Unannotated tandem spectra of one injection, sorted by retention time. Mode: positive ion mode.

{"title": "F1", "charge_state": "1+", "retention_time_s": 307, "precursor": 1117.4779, "m_z": [341.1733, 367.1528, 385.1627, 385.2164, 385.3195, 401.1346, 429.1531, 603.9579, 667.3245, 685.3406, 694.5262, 711.2647, 711.3153, 755.3040, 755.4050, 756.3077, 1073.4187, 1073.4868, 1110.7833, 1117.4752], "intensity": [4, 8, 35, 2, 2, 2, 18, 2, 6, 2, 1, 2, 31, 10, 2, 2, 2, 4, 1, 100]}

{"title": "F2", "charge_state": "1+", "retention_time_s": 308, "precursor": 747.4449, "m_z": [181.1006, 183.1153, 197.1313, 209.0955, 225.1245, 240.1362, 241.0839, 241.1210, 242.1205, 251.1046, 255.1379, 257.1528, 268.1329, 283.1317, 284.1328, 300.1586, 315.1604, 325.2382, 328.1530, 343.1543], "intensity": [6, 8, 9, 7, 9, 8, 8, 13, 5, 7, 12, 12, 12, 100, 5, 43, 5, 8, 13, 7]}

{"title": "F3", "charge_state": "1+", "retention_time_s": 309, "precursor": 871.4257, "m_z": [341.1725, 385.1626, 465.2614, 483.2713, 527.2617, 827.4322, 871.4234], "intensity": [12, 100, 29, 19, 41, 6, 55]}

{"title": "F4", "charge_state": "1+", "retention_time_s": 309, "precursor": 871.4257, "m_z": [297.1836, 341.1722, 385.1623, 465.2627, 483.2720, 484.2742, 527.2612], "intensity": [6, 66, 34, 16, 100, 4, 12]}

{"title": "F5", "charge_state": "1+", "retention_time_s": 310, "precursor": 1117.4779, "m_z": [239.1469, 385.1609, 385.7090, 387.4256, 429.1547, 459.5582, 503.3145, 658.4414, 667.3273, 711.2669, 711.3136, 755.3040, 756.3000, 965.5166, 1073.4829, 1100.6041, 1110.0564, 1110.4471, 1110.4860, 1111.6938, 1114.9044, 1117.4753], "intensity": [1, 11, 1, 1, 3, 1, 2, 2, 4, 1, 11, 1, 1, 1, 3, 3, 1, 1, 1, 1, 1, 100]}

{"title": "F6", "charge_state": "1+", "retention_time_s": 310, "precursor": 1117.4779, "m_z": [341.1709, 385.1634, 385.3554, 429.1533, 667.3253, 711.3135, 712.7791, 755.3033, 1073.4894, 1117.4755], "intensity": [2, 32, 3, 12, 12, 39, 2, 11, 6, 100]}

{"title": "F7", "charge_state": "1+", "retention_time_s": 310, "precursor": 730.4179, "m_z": [87.0422, 102.0913, 257.1511, 283.1295, 283.7652, 300.1590, 311.1229, 315.1628, 325.2366, 360.1808, 388.1756, 491.0448, 601.5093, 698.3856, 713.7425, 730.4149], "intensity": [8, 8, 5, 14, 6, 14, 4, 7, 32, 100, 66, 5, 9, 6, 4, 15]}

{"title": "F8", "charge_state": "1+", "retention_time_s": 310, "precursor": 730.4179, "m_z": [75.0553, 102.0907, 225.1287, 240.1400, 283.1318, 284.1624, 296.1269, 300.1600, 310.1422, 315.1586, 325.2375, 328.1534, 343.1574, 356.1486, 360.1822, 361.1797, 361.2829, 385.1636, 490.0499, 573.4833, 618.5505, 686.3723], "intensity": [9, 13, 17, 7, 98, 7, 6, 61, 7, 7, 22, 15, 7, 12, 100, 10, 6, 6, 8, 13, 6, 30]}

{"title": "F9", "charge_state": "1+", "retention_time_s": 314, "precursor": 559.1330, "m_z": [73.0472, 81.0679, 105.0704, 227.0673, 227.0972, 266.9975, 270.9883, 281.0506, 287.2381, 357.0653, 513.3713, 559.1295], "intensity": [19, 15, 17, 35, 7, 4, 10, 10, 3, 17, 30, 100]}

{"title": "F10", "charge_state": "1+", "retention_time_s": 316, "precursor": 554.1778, "m_z": [73.0460, 223.0629, 266.9980, 281.0504, 297.0813, 355.0696, 356.0692, 371.1008], "intensity": [9, 39, 11, 21, 7, 100, 7, 41]}

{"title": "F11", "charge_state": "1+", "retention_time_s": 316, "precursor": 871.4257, "m_z": [341.1714, 385.1612, 465.2599, 483.2708, 527.2610, 827.4315, 871.4238], "intensity": [11, 100, 23, 13, 21, 5, 70]}

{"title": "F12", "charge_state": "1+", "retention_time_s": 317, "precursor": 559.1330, "m_z": [73.0473, 74.0455, 83.0486, 85.0538, 109.0624, 131.0000, 207.0289, 209.0313, 210.0267, 211.0245, 212.0196, 223.0673, 268.9951, 269.0136, 269.9994, 271.9984, 323.2232, 324.2278, 334.3231, 481.5245, 557.3816, 559.1304], "intensity": [20, 11, 3, 4, 20, 20, 15, 3, 13, 2, 3, 15, 18, 12, 41, 25, 5, 4, 4, 3, 4, 100]}

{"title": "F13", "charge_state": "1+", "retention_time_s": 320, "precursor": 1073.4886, "m_z": [271.1729, 341.1714, 385.1619, 667.3240, 668.3303, 711.3143, 712.3124, 1029.4988, 1073.4855], "intensity": [2, 12, 44, 14, 2, 49, 2, 8, 100]}

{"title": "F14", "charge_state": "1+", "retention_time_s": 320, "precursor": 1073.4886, "m_z": [327.1575, 341.1723, 367.1510, 385.1619, 386.1675, 667.3243, 711.3141], "intensity": [11, 50, 11, 100, 6, 5, 6]}

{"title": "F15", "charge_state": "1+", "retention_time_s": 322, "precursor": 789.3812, "m_z": [307.1282, 321.1459, 331.1860, 387.2127, 388.2171, 465.1494, 631.3619, 789.3795], "intensity": [4, 5, 8, 100, 4, 6, 12, 21]}

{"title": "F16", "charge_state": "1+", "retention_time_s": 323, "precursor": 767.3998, "m_z": [321.1472, 325.2369, 365.2302, 381.1678, 443.1689, 444.1705, 767.3989], "intensity": [6, 6, 12, 39, 100, 5, 27]}

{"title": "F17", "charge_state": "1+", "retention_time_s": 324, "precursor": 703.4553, "m_z": [83.0489, 145.0988, 185.0952, 197.1317, 211.1485, 225.1278, 231.1005, 232.0950, 239.1436, 241.1585, 253.1230, 267.1394, 269.1530, 270.1469, 271.1699, 284.1648, 294.1497, 299.1638, 301.1779, 312.1604, 325.2386, 344.1859], "intensity": [7, 5, 6, 13, 18, 25, 30, 6, 100, 19, 7, 35, 6, 12, 8, 25, 5, 20, 5, 15, 25, 6]}

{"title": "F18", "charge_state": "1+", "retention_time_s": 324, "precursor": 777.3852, "m_z": [385.1628, 709.4095, 733.3923, 759.5565, 777.3806], "intensity": [21, 7, 100, 6, 30]}

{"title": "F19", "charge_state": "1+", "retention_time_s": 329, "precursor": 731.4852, "m_z": [239.1437, 299.1626, 312.1595, 325.2363, 344.1860, 344.2544, 687.3869, 731.4821], "intensity": [6, 7, 12, 6, 100, 4, 6, 22]}

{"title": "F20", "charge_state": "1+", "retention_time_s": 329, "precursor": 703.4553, "m_z": [197.1332, 211.1477, 221.1320, 223.1489, 225.1278, 231.1024, 239.1438, 241.1590, 242.1609, 253.1195, 267.1385, 269.1556, 270.1486, 271.1690, 273.1862, 284.1641, 299.1645, 312.1589, 325.2373, 341.0161, 344.1859, 615.3890], "intensity": [19, 6, 4, 6, 20, 24, 100, 24, 5, 6, 27, 7, 7, 9, 5, 35, 24, 31, 12, 5, 20, 5]}

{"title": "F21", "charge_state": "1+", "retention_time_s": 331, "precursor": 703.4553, "m_z": [197.1333, 211.1489, 221.1347, 225.1277, 231.1006, 239.1438, 241.1591, 242.1173, 242.1532, 267.1379, 269.1534, 270.1471, 271.1682, 284.1647, 295.1334, 299.1647, 312.1598, 325.2363, 344.1861, 355.0696], "intensity": [11, 14, 4, 31, 12, 100, 25, 4, 6, 19, 9, 5, 7, 32, 6, 21, 27, 15, 14, 5]}

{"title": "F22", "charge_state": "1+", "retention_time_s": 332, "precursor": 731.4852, "m_z": [267.1394, 284.1644, 312.1611, 325.2374, 344.1856, 345.1887, 731.4838], "intensity": [5, 5, 11, 6, 100, 4, 18]}

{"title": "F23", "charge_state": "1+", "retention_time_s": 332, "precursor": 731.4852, "m_z": [46.0643, 134.9819, 143.0845, 197.1322, 213.1652, 214.0843, 221.1343, 225.1267, 228.1041, 231.1007, 239.1428, 241.1590, 267.1374, 269.1535, 270.1478, 284.1643, 299.1632, 300.1953, 312.1621, 316.1923, 325.2371, 344.1867], "intensity": [15, 5, 5, 31, 8, 5, 5, 43, 5, 17, 100, 13, 45, 5, 8, 44, 22, 5, 35, 5, 30, 21]}

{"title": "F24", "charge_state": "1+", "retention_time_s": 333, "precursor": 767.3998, "m_z": [399.1791, 723.4080, 724.4116, 767.3979], "intensity": [15, 100, 10, 33]}

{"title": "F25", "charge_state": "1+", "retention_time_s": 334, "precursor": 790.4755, "m_z": [46.0649, 184.0728, 325.2372], "intensity": [100, 51, 27]}

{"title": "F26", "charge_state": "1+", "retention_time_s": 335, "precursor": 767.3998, "m_z": [399.1785, 723.4078, 724.4083, 767.3987], "intensity": [16, 100, 8, 30]}

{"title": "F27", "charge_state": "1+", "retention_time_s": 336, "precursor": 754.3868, "m_z": [385.1629, 386.1661, 710.3970, 754.3861], "intensity": [9, 9, 100, 39]}

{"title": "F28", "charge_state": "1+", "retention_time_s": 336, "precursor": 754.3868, "m_z": [326.2406, 341.1724, 342.1767, 385.1625, 386.1664, 387.1686, 429.1526, 710.3951], "intensity": [7, 6, 7, 100, 90, 6, 5, 42]}

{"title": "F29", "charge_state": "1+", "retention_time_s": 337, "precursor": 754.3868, "m_z": [385.1637, 386.1659, 710.3965, 754.3858], "intensity": [9, 9, 100, 35]}

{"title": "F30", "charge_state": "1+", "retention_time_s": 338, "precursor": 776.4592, "m_z": [43.0539, 46.0647, 184.0735, 283.1327, 285.1503, 325.2376], "intensity": [5, 100, 4, 10, 7, 15]}

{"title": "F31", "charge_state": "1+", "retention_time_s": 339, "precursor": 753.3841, "m_z": [385.1623, 709.3922, 710.3946, 753.3815], "intensity": [18, 100, 6, 34]}

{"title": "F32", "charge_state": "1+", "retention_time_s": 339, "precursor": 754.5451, "m_z": [385.1617, 386.1650, 710.3937, 711.3953, 754.5432], "intensity": [2, 1, 15, 2, 100]}

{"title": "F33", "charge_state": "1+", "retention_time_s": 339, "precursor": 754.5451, "m_z": [385.1644, 386.1646, 710.3943, 711.3966, 754.5432], "intensity": [3, 5, 49, 3, 100]}

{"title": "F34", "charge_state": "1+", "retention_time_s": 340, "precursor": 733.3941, "m_z": [552.4983, 553.5012, 570.5095, 571.5131, 689.4030, 733.3935], "intensity": [3, 4, 14, 62, 23, 100]}

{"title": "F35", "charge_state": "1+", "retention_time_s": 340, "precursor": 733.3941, "m_z": [341.1719, 535.4924, 552.5003, 553.5020, 570.5101, 571.5138, 689.4029, 690.4048, 733.3931], "intensity": [9, 5, 12, 28, 13, 55, 100, 4, 39]}

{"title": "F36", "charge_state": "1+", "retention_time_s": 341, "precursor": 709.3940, "m_z": [323.1614, 325.2366, 365.2299, 385.1632, 386.1680, 709.3943], "intensity": [15, 5, 22, 100, 5, 23]}

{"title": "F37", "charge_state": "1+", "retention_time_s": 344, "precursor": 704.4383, "m_z": [102.0735, 313.1440, 345.1702, 447.1000, 575.5032, 669.3980, 670.4005, 704.4376], "intensity": [4, 7, 96, 4, 12, 7, 4, 100]}

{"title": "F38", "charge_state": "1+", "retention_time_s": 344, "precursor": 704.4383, "m_z": [225.1286, 313.1441, 325.2379, 345.1700, 575.5038, 669.3995], "intensity": [5, 30, 18, 100, 6, 6]}

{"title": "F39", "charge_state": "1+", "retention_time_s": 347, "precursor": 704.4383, "m_z": [345.1695, 346.1756, 575.5040, 704.4381], "intensity": [70, 4, 18, 100]}

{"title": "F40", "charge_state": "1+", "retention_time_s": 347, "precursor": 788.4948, "m_z": [60.0442, 102.0910, 140.0661, 770.5673, 788.4927], "intensity": [41, 100, 5, 20, 33]}

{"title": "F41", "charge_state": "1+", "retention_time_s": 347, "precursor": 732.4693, "m_z": [267.2117, 292.9229, 313.2708, 345.1663, 552.4995, 570.5080, 732.4655], "intensity": [2, 2, 3, 7, 6, 44, 100]}

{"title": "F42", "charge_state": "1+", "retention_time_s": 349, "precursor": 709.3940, "m_z": [341.1708, 385.1612, 597.4869, 665.4030, 666.4067, 709.3925], "intensity": [1, 1, 1, 15, 1, 100]}

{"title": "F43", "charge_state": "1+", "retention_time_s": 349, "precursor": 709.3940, "m_z": [134.9814, 205.1941, 223.2062, 269.2113, 297.1829, 325.2367, 341.1725, 342.1764, 365.2301, 385.1622, 665.4017, 666.4067, 709.3931], "intensity": [6, 4, 5, 8, 33, 26, 95, 6, 6, 29, 100, 6, 8]}

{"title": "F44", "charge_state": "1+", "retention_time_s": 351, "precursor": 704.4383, "m_z": [271.1706, 325.2383, 326.2413, 345.1711, 687.4114, 704.4398], "intensity": [5, 100, 4, 6, 28, 22]}

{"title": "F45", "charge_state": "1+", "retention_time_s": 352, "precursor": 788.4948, "m_z": [60.0442, 101.0710, 102.0913, 325.2384, 788.4947], "intensity": [85, 12, 100, 11, 4]}

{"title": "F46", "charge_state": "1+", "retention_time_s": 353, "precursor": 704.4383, "m_z": [325.2375, 687.4097, 704.4366], "intensity": [100, 22, 23]}

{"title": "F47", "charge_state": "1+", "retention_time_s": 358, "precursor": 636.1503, "m_z": [59.0477, 59.0630, 87.0444, 87.0799, 234.0235, 527.3047, 563.6749, 633.0055, 636.1514], "intensity": [17, 2, 55, 4, 3, 5, 6, 3, 100]}

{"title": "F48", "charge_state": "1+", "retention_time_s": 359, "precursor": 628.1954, "m_z": [73.0466, 149.0447, 223.0635, 266.9987, 281.0511, 297.0835, 341.0187, 355.0700, 356.0681, 371.1012, 372.1026, 429.0895, 445.1194], "intensity": [8, 5, 30, 7, 22, 11, 17, 100, 8, 68, 5, 16, 10]}

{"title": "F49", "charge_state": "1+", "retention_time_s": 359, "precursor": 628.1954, "m_z": [45.0153, 73.0466, 147.0653, 149.0439, 207.0321, 223.0645, 266.9994, 281.0514, 341.0184, 355.0702, 356.0670], "intensity": [4, 100, 7, 5, 47, 25, 87, 59, 29, 37, 6]}

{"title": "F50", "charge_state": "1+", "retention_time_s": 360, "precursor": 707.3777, "m_z": [69.0686, 83.0850, 95.0832, 97.1006, 134.9818, 205.1934, 223.2071, 301.0676, 325.2380, 339.1588, 383.1473, 707.3772], "intensity": [4, 8, 4, 5, 8, 4, 5, 5, 27, 6, 96, 100]}

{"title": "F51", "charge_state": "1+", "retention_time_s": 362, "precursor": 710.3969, "m_z": [189.0154, 204.0389, 205.0414, 248.0291, 249.0340, 250.0394, 325.2374, 348.2231, 385.1613, 386.1652, 572.2611, 573.2626, 574.2693, 710.3961], "intensity": [12, 14, 6, 100, 45, 9, 6, 7, 21, 28, 8, 32, 7, 13]}

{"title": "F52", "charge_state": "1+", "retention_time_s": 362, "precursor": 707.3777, "m_z": [65.0381, 81.0682, 82.0740, 95.0864, 125.0957, 222.1199, 269.2123, 325.2382, 339.1540, 383.1467, 383.2420, 663.3895, 707.3754], "intensity": [4, 4, 4, 9, 4, 4, 5, 19, 5, 95, 10, 5, 100]}

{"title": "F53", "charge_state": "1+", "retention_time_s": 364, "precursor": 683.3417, "m_z": [57.0694, 83.0851, 85.1009, 189.0161, 204.0389, 248.0291, 249.0382, 315.1217, 325.2370, 347.2182, 359.1107, 360.1169, 513.2508, 529.2034, 572.2613, 683.3430], "intensity": [4, 7, 4, 13, 12, 100, 9, 5, 15, 6, 76, 5, 4, 5, 15, 5]}

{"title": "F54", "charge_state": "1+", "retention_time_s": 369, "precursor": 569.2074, "m_z": [186.2189, 284.0473, 341.2856, 410.0950, 565.9901, 569.2101], "intensity": [15, 70, 26, 9, 11, 100]}

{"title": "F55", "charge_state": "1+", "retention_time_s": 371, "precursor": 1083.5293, "m_z": [309.1453, 385.1602, 429.1477, 607.4009, 651.3858, 677.3675, 678.3658, 678.4153, 678.4680, 695.3787, 696.0912, 721.3832, 736.5398, 739.3682, 779.3930, 996.5499, 1026.8513, 1039.5464, 1040.3383, 1078.0686, 1081.1229, 1083.5317], "intensity": [1, 1, 2, 1, 1, 12, 4, 1, 1, 8, 1, 1, 1, 14, 3, 1, 2, 9, 1, 1, 1, 100]}

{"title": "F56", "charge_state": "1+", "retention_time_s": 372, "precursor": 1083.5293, "m_z": [173.9697, 309.1460, 341.1721, 385.1626, 386.0834, 429.1530, 553.0188, 633.3799, 651.3873, 652.3845, 677.3187, 677.3656, 678.3635, 678.8798, 682.3647, 695.3762, 695.8799, 695.9162, 696.3736, 739.3740, 1039.5320], "intensity": [5, 6, 10, 100, 4, 32, 4, 5, 27, 13, 9, 45, 6, 4, 4, 74, 5, 11, 8, 42, 5]}

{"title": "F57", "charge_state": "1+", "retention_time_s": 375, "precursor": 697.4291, "m_z": [81.0314, 171.1373, 186.2207, 233.1418, 297.1801, 373.1631, 385.3560, 456.3138, 577.5110, 599.5030, 619.4686, 653.4390, 654.4409, 697.4208], "intensity": [7, 6, 74, 9, 9, 8, 6, 5, 5, 6, 8, 100, 6, 38]}

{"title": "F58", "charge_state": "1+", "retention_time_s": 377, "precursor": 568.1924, "m_z": [147.0640, 163.0600, 221.0837, 223.0634, 237.0798, 266.9999, 281.0519, 297.0828, 327.2034, 355.0702, 371.1013, 445.1185, 503.1058, 504.1092, 519.1396, 520.1417], "intensity": [4, 7, 7, 15, 23, 6, 38, 16, 4, 25, 100, 10, 34, 6, 41, 8]}

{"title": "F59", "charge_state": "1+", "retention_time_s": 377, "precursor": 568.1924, "m_z": [163.0596, 223.0634, 237.0803, 281.0511, 287.1628, 297.0837, 341.0171, 355.0708, 355.1303, 371.1019, 415.0370], "intensity": [8, 26, 32, 51, 5, 4, 21, 100, 6, 28, 9]}

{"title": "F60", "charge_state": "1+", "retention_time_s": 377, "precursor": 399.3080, "m_z": [60.0439, 363.0988, 363.1383, 399.3092], "intensity": [27, 14, 3, 100]}

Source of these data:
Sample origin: Thapsia garganica
Preparation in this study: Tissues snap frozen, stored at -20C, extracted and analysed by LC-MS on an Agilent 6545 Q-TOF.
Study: Thapsia Chemical Defense
Accession: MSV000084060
